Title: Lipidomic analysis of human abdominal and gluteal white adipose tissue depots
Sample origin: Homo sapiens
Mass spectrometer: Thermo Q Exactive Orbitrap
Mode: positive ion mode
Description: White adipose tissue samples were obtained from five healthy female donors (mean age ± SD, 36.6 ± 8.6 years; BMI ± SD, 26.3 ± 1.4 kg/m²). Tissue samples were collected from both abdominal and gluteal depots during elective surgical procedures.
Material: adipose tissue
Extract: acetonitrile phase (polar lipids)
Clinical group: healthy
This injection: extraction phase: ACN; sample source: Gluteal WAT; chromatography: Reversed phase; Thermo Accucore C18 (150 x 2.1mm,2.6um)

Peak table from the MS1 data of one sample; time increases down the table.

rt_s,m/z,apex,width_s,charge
1420,450.8967,5.1e4,22,-
1420,565.8198,5.1e4,46,-
1420,729.5216,4.8e4,11,-
1420,271.1160,4.7e4,30,-
1423,465.3626,5.0e4,27,-
1423,402.3587,5.0e4,32,-
1423,907.7790,5.0e4,16,-
1423,557.8647,4.9e4,54,-
1423,453.1671,4.4e4,19,-
1423,454.8664,4.0e4,22,-
1426,255.1962,5.3e4,107,-
1428,558.5107,4.6e4,32,-
1431,542.9292,6.1e4,107,-
1431,577.5203,5.3e4,88,-
1431,286.9078,5.1e4,32,-
1431,329.3615,4.9e4,30,-
1436,518.3704,5.2e4,22,-
1439,911.8053,1.3e5,13,-
1439,352.9846,5.4e4,54,-
1442,312.2536,6.7e4,134,-
1442,267.2325,5.4e4,123,-
1442,637.4702,5.2e4,19,-
1442,263.0821,4.9e4,78,-
1444,571.4301,4.9e4,35,-
1444,657.5877,4.8e4,51,-
1444,464.9127,4.6e4,46,-
1447,502.4115,5.6e4,109,-
1447,305.2475,4.7e4,32,-
1450,688.5229,6.3e4,83,-
1450,532.3861,5.9e4,51,2
1450,974.8152,5.9e4,158,-
1450,830.8085,5.7e4,78,-
1450,833.2433,5.5e4,99,-
1450,341.0944,5.3e4,62,-
1450,481.2851,5.2e4,154,-
1450,767.7855,4.7e4,27,-
1450,336.2389,4.5e4,32,-
1450,418.3494,4.2e4,22,-
1453,638.3105,5.0e4,57,-
1453,409.2728,4.6e4,32,-
